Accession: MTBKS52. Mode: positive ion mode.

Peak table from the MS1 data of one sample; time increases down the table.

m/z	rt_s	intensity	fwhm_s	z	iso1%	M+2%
158.967	1005	8.8e0	4	-	-	-
588.537	1006	3.1e1	10	-	-	-
574.539	1006	2.8e1	6	-	-	-
577.546	1006	2.8e1	6	-	-	-
570.476	1006	1.7e1	4	-	-	-
523.510	1006	1.5e1	8	-	-	-
480.465	1006	9.1e0	9	-	-	-
604.570	1006	4.2e1	10	-	-	-
662.655	1006	3.6e1	4	-	-	-
506.469	1006	1.4e1	14	-	-	-
584.591	1006	1.4e1	5	-	-	-
622.626	1007	4.4e1	7	-	-	-
536.528	1007	3.1e1	9	-	-	-
229.145	1007	1.9e1	8	-	-	-
613.558	1007	1.5e1	5	-	-	-
136.019	1007	1.3e1	4	-	-	-
500.521	1007	9.1e0	4	-	-	-
517.450	1007	7.6e0	5	-	-	-
686.635	1007	2.1e1	6	-	-	-
550.519	1008	3.8e1	5	1	53	-
616.584	1008	2.7e1	8	-	-	-
558.485	1008	1.3e1	8	-	-	-
257.135	1008	1.1e1	9	-	-	-
772.762	1008	8.1e0	5	-	-	-
479.428	1008	8.1e0	6	-	-	-
571.617	1008	5.1e0	6	-	-	-
565.526	1008	2.2e1	4	-	-	-
572.505	1008	2.0e1	3	-	-	-
139.990	1008	1.2e1	4	-	-	-
273.172	1009	3.8e1	8	-	-	-
541.124	1009	3.8e1	5	-	-	-
538.535	1009	3.7e1	6	-	-	-
582.587	1009	3.4e1	4	-	-	-
646.629	1009	2.8e1	3	-	-	-
111.021	1009	2.7e1	7	-	-	-
605.581	1009	2.4e1	7	-	-	-
539.180	1009	2.4e1	4	-	-	-
628.567	1009	2.2e1	4	-	-	-
551.184	1009	8.1e0	3	-	-	-
576.552	1009	3.6e1	5	-	-	-
581.560	1009	2.6e1	8	-	-	-
678.686	1009	2.6e1	5	-	-	-
217.105	1009	2.2e1	11	-	-	-
658.647	1009	1.8e1	6	-	-	-
494.480	1009	1.7e1	5	-	-	-
579.567	1010	2.8e1	7	-	-	-
623.639	1010	2.0e1	10	-	-	-
102.096	1010	1.2e1	4	-	-	-
624.638	1010	3.8e1	15	-	-	-
546.497	1010	2.1e1	10	-	-	-
526.438	1010	1.4e1	4	-	-	-
129.990	1010	1.3e1	14	-	-	-
173.087	1010	1.0e1	5	-	-	-
466.445	1010	1.0e1	6	-	-	-
112.114	1010	7.1e0	10	-	-	-
707.503	1010	6.3e0	4	-	-	-
102.130	1011	4.5e1	24	-	-	-
662.665	1011	3.4e1	4	-	-	-
602.552	1011	3.3e1	10	-	-	-
621.621	1011	2.7e1	3	-	-	-
443.337	1011	2.0e1	5	-	-	-
566.560	1011	4.2e1	4	-	-	-
564.548	1011	3.7e1	6	-	-	-
664.666	1011	2.7e1	2	-	-	-
531.412	1011	1.8e1	5	-	-	-
158.972	1011	1.3e1	6	-	-	-
354.294	1011	1.0e1	4	-	-	-
141.001	1011	6.1e0	5	-	-	-
582.601	1012	3.6e1	6	-	-	-
638.655	1012	3.1e1	3	-	-	-
676.681	1012	2.7e1	4	-	-	-
593.591	1012	2.3e1	7	-	-	-
656.624	1012	2.3e1	6	-	-	-
611.649	1012	1.7e1	3	-	-	-
497.514	1012	6.1e0	5	-	-	-
510.510	1012	2.4e1	6	-	-	-
694.686	1012	2.4e1	3	-	-	-
105.958	1012	1.2e1	13	-	-	-
542.453	1012	9.1e0	4	-	-	-
539.523	1013	2.3e1	5	-	-	-
663.652	1013	2.3e1	7	-	-	-
702.684	1013	2.0e1	4	-	-	-
556.577	1013	1.7e1	4	-	-	-
571.478	1013	1.7e1	4	-	-	-
124.089	1013	1.4e1	10	-	-	-
533.474	1013	1.3e1	4	-	-	-
157.092	1013	1.3e1	8	-	-	-
740.696	1013	9.1e0	4	-	-	-
596.607	1013	4.5e1	7	-	-	-
102.128	1013	3.7e1	3	-	-	-
680.682	1013	2.2e1	8	-	-	-
274.172	1013	1.6e1	5	-	-	-
663.476	1013	1.4e1	2	-	-	-
776.758	1013	8.1e0	5	-	-	-
632.611	1014	3.8e1	4	-	-	-
549.516	1014	2.6e1	8	-	-	-
688.669	1014	2.2e1	9	-	-	-
700.666	1014	2.1e1	5	-	-	-
535.499	1014	2.0e1	5	-	-	-
665.679	1014	1.6e1	5	-	-	-
226.960	1014	1.5e1	5	-	-	-
102.075	1014	1.4e1	3	-	-	-
699.657	1014	1.2e1	3	-	-	-
141.001	1014	6.1e0	5	-	-	-
773.773	1014	5.1e0	5	-	-	-
538.529	1014	3.0e1	7	-	-	-
577.546	1014	2.2e1	8	-	-	-
265.963	1014	1.6e1	5	-	-	-
721.716	1014	1.2e1	6	-	-	-
608.610	1015	4.4e1	4	-	-	-
554.565	1015	3.4e1	5	-	-	-
659.632	1015	1.8e1	8	-	-	-
394.325	1015	1.5e1	4	-	-	-
528.535	1015	1.3e1	3	-	-	-
726.676	1015	1.0e1	5	-	-	-
556.480	1015	8.1e0	4	-	-	-
616.583	1015	3.5e1	7	-	-	-
520.487	1015	1.9e1	9	-	-	-
706.728	1015	1.5e1	6	-	-	-
601.545	1015	1.5e1	5	-	-	-
170.101	1015	1.4e1	5	-	-	-
500.519	1015	1.2e1	6	-	-	-
136.030	1015	6.4e0	7	-	-	-
568.575	1016	4.1e1	10	-	-	-
650.666	1016	3.4e1	7	-	-	-
630.577	1016	2.9e1	3	-	-	-
217.108	1016	2.3e1	4	-	-	-
569.595	1016	1.9e1	3	-	-	-
604.588	1016	3.7e1	6	-	-	-
662.662	1016	3.0e1	3	-	-	-
658.616	1016	2.8e1	7	-	-	-
537.513	1016	2.4e1	3	-	-	-
687.650	1016	1.7e1	4	-	-	-
638.550	1016	1.6e1	4	-	-	-
512.523	1017	2.8e1	5	-	-	-
619.592	1017	2.7e1	4	-	-	-
589.556	1017	2.1e1	5	-	-	-
464.425	1017	1.0e1	9	-	-	-
273.169	1017	3.7e1	4	-	-	-
539.534	1017	2.2e1	5	-	-	-
560.519	1017	2.1e1	3	-	-	-
686.660	1017	2.1e1	3	-	-	-
553.558	1017	1.8e1	7	-	-	-
547.496	1017	1.8e1	4	-	-	-
567.562	1017	1.7e1	7	-	-	-
331.213	1017	1.7e1	7	-	-	-
638.651	1018	2.9e1	3	-	-	-
581.566	1018	2.1e1	4	-	-	-
587.526	1018	1.8e1	14	-	-	-
623.635	1018	1.7e1	5	-	-	-
542.572	1018	1.3e1	5	-	-	-
143.961	1018	6.1e0	3	-	-	-
573.504	1018	2.1e1	8	-	-	-
663.669	1018	1.2e1	4	-	-	-
548.509	1019	2.3e1	7	-	-	-
341.263	1019	2.1e1	4	-	-	-
557.477	1019	1.1e1	5	-	-	-
209.158	1019	2.6e1	3	-	-	-
248.163	1019	1.6e1	4	-	-	-
303.310	1020	3.9e1	2	-	-	-
339.886	1020	3.6e1	2	-	-	-
191.147	1020	1.5e1	4	-	-	-
407.326	1020	3.6e1	5	-	-	-
598.531	1020	1.4e1	4	-	-	-
193.158	1021	4.3e1	4	-	-	-
341.045	1021	1.8e1	3	-	-	-
584.614	1021	1.7e1	5	-	-	-
702.698	1022	2.2e1	3	-	-	-
102.091	1022	2.1e1	8	-	-	-
506.465	1022	1.3e1	3	-	-	-
512.513	1022	2.7e1	10	-	-	-
563.521	1022	2.1e1	9	-	-	-
619.604	1022	2.0e1	3	-	-	-
634.635	1023	4.4e1	7	-	-	-
602.556	1023	3.9e1	5	-	-	-
654.601	1023	2.6e1	5	-	-	-
670.636	1023	2.5e1	5	-	-	-
603.574	1023	2.0e1	6	-	-	-
590.559	1023	4.2e1	9	-	-	-
672.641	1023	3.8e1	8	-	-	-
686.656	1023	2.4e1	5	-	-	-
642.614	1023	2.0e1	4	-	-	-
678.678	1024	4.1e1	4	-	-	-
551.540	1024	2.8e1	3	-	-	-
441.306	1024	2.6e1	4	-	-	-
520.480	1024	2.3e1	7	-	-	-
508.495	1024	2.1e1	8	-	-	-
729.702	1024	1.4e1	4	-	-	-
588.553	1024	4.1e1	4	-	-	-
597.612	1024	2.6e1	8	-	-	-
706.713	1024	2.0e1	7	-	-	-
705.708	1024	1.9e1	5	-	-	-
103.957	1024	1.8e1	6	-	-	-
197.977	1024	1.1e1	5	-	-	-
605.578	1025	3.7e1	8	-	-	-
591.561	1025	3.2e1	3	-	-	-
635.628	1025	3.0e1	4	-	-	-
677.669	1025	2.9e1	5	-	-	-
537.507	1025	2.4e1	3	-	-	-
226.955	1025	2.3e1	4	-	-	-
666.687	1025	2.6e1	3	-	-	-
496.492	1025	1.8e1	7	-	-	-
182.193	1026	3.6e1	8	-	-	-
487.377	1026	2.3e1	8	-	-	-
670.622	1026	2.1e1	7	-	-	-
512.523	1026	1.8e1	4	-	-	-
658.640	1026	4.1e1	7	-	-	-
534.501	1026	2.7e1	12	-	-	-
419.315	1026	2.5e1	4	-	-	-
598.626	1026	2.2e1	9	-	-	-
712.663	1026	1.7e1	7	-	-	-
744.727	1026	1.7e1	4	-	-	-
715.666	1026	1.6e1	5	-	-	-
355.283	1026	1.5e1	3	-	-	-
500.516	1026	1.2e1	5	-	-	-
695.509	1027	3.4e1	3	-	-	-
617.579	1027	2.4e1	5	-	-	-
414.272	1027	1.4e1	5	-	-	-
548.517	1027	3.4e1	6	-	-	-
591.549	1027	2.4e1	4	-	-	-
743.488	1027	2.3e1	4	-	-	-
559.499	1027	2.3e1	8	-	-	-
657.612	1027	1.9e1	7	-	-	-
676.669	1028	3.8e1	5	-	-	-
684.192	1028	3.1e1	3	-	-	-
704.704	1028	2.7e1	11	-	-	-
680.692	1028	2.4e1	4	-	-	-
642.583	1028	2.3e1	4	-	-	-
480.462	1028	1.8e1	5	-	-	-
728.701	1028	1.7e1	9	-	-	-
643.595	1028	2.2e1	6	-	-	-
593.581	1029	3.8e1	8	-	-	-
581.577	1029	3.2e1	8	-	-	-
563.529	1029	2.8e1	9	-	-	-
408.363	1029	8.1e0	4	-	-	-
609.617	1029	4.1e1	15	-	-	-
635.624	1029	3.9e1	4	-	-	-
553.537	1029	3.6e1	5	-	-	-
577.545	1029	3.4e1	7	-	-	-
579.562	1029	3.3e1	5	-	-	-
621.610	1029	3.2e1	6	-	-	-
547.493	1029	2.9e1	9	-	-	-
699.223	1029	2.2e1	5	-	-	-
229.144	1029	2.0e1	5	-	-	-
673.642	1029	1.6e1	4	-	-	-
304.986	1029	1.3e1	3	-	-	-
725.641	1029	9.1e0	4	-	-	-
630.596	1030	4.3e1	12	-	-	-
690.682	1030	3.6e1	6	-	-	-
570.601	1030	2.9e1	6	-	-	-
534.491	1030	2.7e1	4	-	-	-
420.313	1030	1.0e1	5	-	-	-
526.539	1030	3.6e1	4	-	-	-
419.320	1030	3.3e1	4	-	-	-
665.668	1030	2.7e1	7	-	-	-
732.735	1030	1.8e1	3	-	-	-
700.221	1030	1.8e1	4	-	-	-
712.653	1030	1.7e1	3	-	-	-
585.500	1030	1.4e1	3	-	-	-
149.930	1030	7.1e0	4	-	-	-
554.566	1031	4.6e1	10	-	-	-
146.984	1031	3.8e1	22	-	-	-
688.655	1031	3.8e1	7	-	-	-
600.539	1031	3.0e1	5	-	-	-
651.655	1031	3.5e1	5	-	-	-
661.634	1031	2.4e1	5	-	-	-
215.134	1031	2.3e1	5	-	-	-
597.509	1031	2.2e1	6	-	-	-
698.210	1031	1.9e1	5	-	-	-
602.562	1032	4.0e1	8	-	-	-
619.594	1032	3.3e1	16	-	-	-
744.717	1032	1.5e1	3	-	-	-
105.953	1032	8.0e0	4	-	-	-
413.267	1032	3.2e1	5	-	-	-
603.562	1032	3.2e1	6	-	-	-
510.505	1032	3.1e1	6	-	-	-
494.466	1032	2.4e1	5	-	-	-
484.476	1032	1.6e1	4	-	-	-
111.021	1032	1.5e1	6	-	-	-
565.552	1033	3.6e1	6	-	-	-
597.622	1033	2.5e1	12	-	-	-
740.688	1033	1.9e1	4	-	-	-
760.753	1033	1.4e1	5	-	-	-
482.842	1033	6.8e0	4	-	-	-
644.604	1034	4.2e1	11	-	-	-
561.520	1034	2.9e1	11	-	-	-
587.524	1034	2.4e1	4	-	-	-
718.720	1034	2.1e1	4	-	-	-
438.392	1034	1.4e1	12	-	-	-
399.311	1034	4.0e1	9	1	39	-
666.693	1034	3.0e1	5	-	-	-
355.282	1034	2.7e1	5	-	-	-
647.637	1034	2.7e1	4	-	-	-
730.696	1034	1.6e1	4	-	-	-
145.982	1034	1.0e1	3	-	-	-
562.533	1035	4.5e1	17	-	-	-
659.635	1035	2.4e1	4	-	-	-
546.499	1035	2.3e1	2	-	-	-
716.708	1035	2.2e1	7	-	-	-
780.729	1035	8.1e0	4	-	-	-
265.968	1035	3.3e1	14	-	-	-
589.550	1035	2.9e1	10	-	-	-
704.701	1035	2.3e1	3	-	-	-
406.335	1035	1.7e1	3	-	-	-
715.217	1035	1.0e1	4	-	-	-
487.366	1036	4.4e1	11	-	-	-
619.608	1036	3.3e1	5	-	-	-
226.957	1036	3.0e1	6	-	-	-
510.496	1036	2.9e1	4	-	-	-
326.875	1036	1.2e1	4	-	-	-
182.193	1036	3.7e1	6	-	-	-
419.322	1036	2.8e1	4	-	-	-
102.095	1036	2.3e1	2	-	-	-
571.489	1036	2.1e1	9	-	-	-
508.480	1036	1.9e1	4	-	-	-
601.529	1036	1.9e1	6	-	-	-
710.663	1036	1.6e1	7	-	-	-
599.649	1036	1.5e1	7	-	-	-
493.467	1036	1.4e1	5	-	-	-
511.491	1036	1.3e1	3	-	-	-
638.647	1037	4.2e1	6	-	-	-
575.527	1037	3.2e1	5	-	-	-
692.704	1037	3.2e1	9	-	-	-
553.552	1037	3.2e1	10	-	-	-
642.584	1037	3.0e1	6	-	-	-
654.610	1037	2.6e1	6	-	-	-
215.130	1037	2.2e1	6	-	-	-
526.419	1037	1.9e1	7	-	-	-
393.298	1037	1.8e1	6	-	-	-
676.669	1038	4.5e1	9	-	-	-
615.541	1038	3.5e1	4	-	-	-
672.633	1038	3.2e1	7	-	-	-
103.962	1038	2.3e1	11	-	-	-
573.508	1038	2.3e1	5	-	-	-
527.541	1038	1.9e1	4	-	-	-
588.550	1038	4.1e1	11	-	-	-
614.464	1038	1.6e1	4	-	-	-
359.242	1038	1.5e1	6	-	-	-
746.736	1038	1.3e1	3	-	-	-
536.518	1039	4.3e1	27	-	-	-
520.493	1039	2.7e1	6	-	-	-
533.475	1039	2.4e1	6	-	-	-
491.430	1039	9.1e0	3	-	-	-
565.542	1039	3.7e1	11	-	-	-
603.561	1039	2.9e1	3	-	-	-
617.599	1039	2.3e1	6	-	-	-
557.472	1039	1.4e1	5	-	-	-
635.621	1040	3.9e1	6	-	-	-
602.569	1040	3.8e1	7	-	-	-
633.605	1040	3.1e1	5	-	-	-
631.602	1040	2.0e1	5	-	-	-
699.651	1040	1.1e1	3	-	-	-
548.522	1040	3.9e1	15	-	-	-
675.651	1040	3.0e1	6	-	-	-
539.547	1040	2.5e1	4	-	-	-
575.545	1040	2.4e1	4	-	-	-
441.312	1040	1.6e1	3	-	-	-
506.475	1040	1.5e1	5	-	-	-
519.481	1040	1.4e1	4	-	-	-
529.450	1040	1.3e1	6	-	-	-
182.192	1041	3.9e1	6	-	-	-
645.607	1041	2.6e1	4	-	-	-
535.497	1041	2.3e1	8	-	-	-
170.107	1041	1.3e1	5	-	-	-
554.577	1041	3.9e1	4	-	-	-
443.339	1041	3.4e1	4	-	-	-
678.689	1041	3.2e1	8	-	-	-
586.517	1041	2.9e1	4	-	-	-
549.506	1041	2.8e1	4	-	-	-
507.479	1041	1.3e1	4	-	-	-
674.645	1042	3.9e1	3	-	-	-
595.599	1042	3.2e1	7	-	-	-
537.521	1042	2.4e1	3	-	-	-
467.435	1042	8.1e0	8	-	-	-
630.588	1042	4.2e1	14	-	-	-
217.110	1042	3.5e1	21	-	-	-
607.594	1042	3.2e1	4	-	-	-
589.537	1042	2.5e1	9	-	-	-
511.505	1042	1.8e1	3	-	-	-
528.558	1042	1.6e1	3	-	-	-
543.461	1042	1.5e1	6	-	-	-
257.136	1042	1.2e1	6	-	-	-
111.021	1042	9.1e0	5	-	-	-
644.618	1043	3.6e1	4	-	-	-
526.523	1043	3.6e1	6	-	-	-
563.526	1043	3.3e1	6	-	-	-
663.674	1043	3.0e1	11	-	-	-
656.618	1043	2.4e1	4	-	-	-
355.298	1043	2.4e1	4	-	-	-
613.567	1043	1.0e1	4	-	-	-
642.592	1043	2.7e1	4	-	-	-
518.472	1043	1.4e1	9	-	-	-
112.116	1043	8.9e0	9	-	-	-
468.478	1043	8.6e0	5	-	-	-
273.173	1044	4.6e1	7	-	-	-
593.582	1044	4.3e1	7	-	-	-
540.554	1044	3.9e1	5	-	-	-
567.567	1044	2.8e1	8	-	-	-
591.571	1044	2.7e1	4	-	-	-
498.503	1044	2.5e1	7	-	-	-
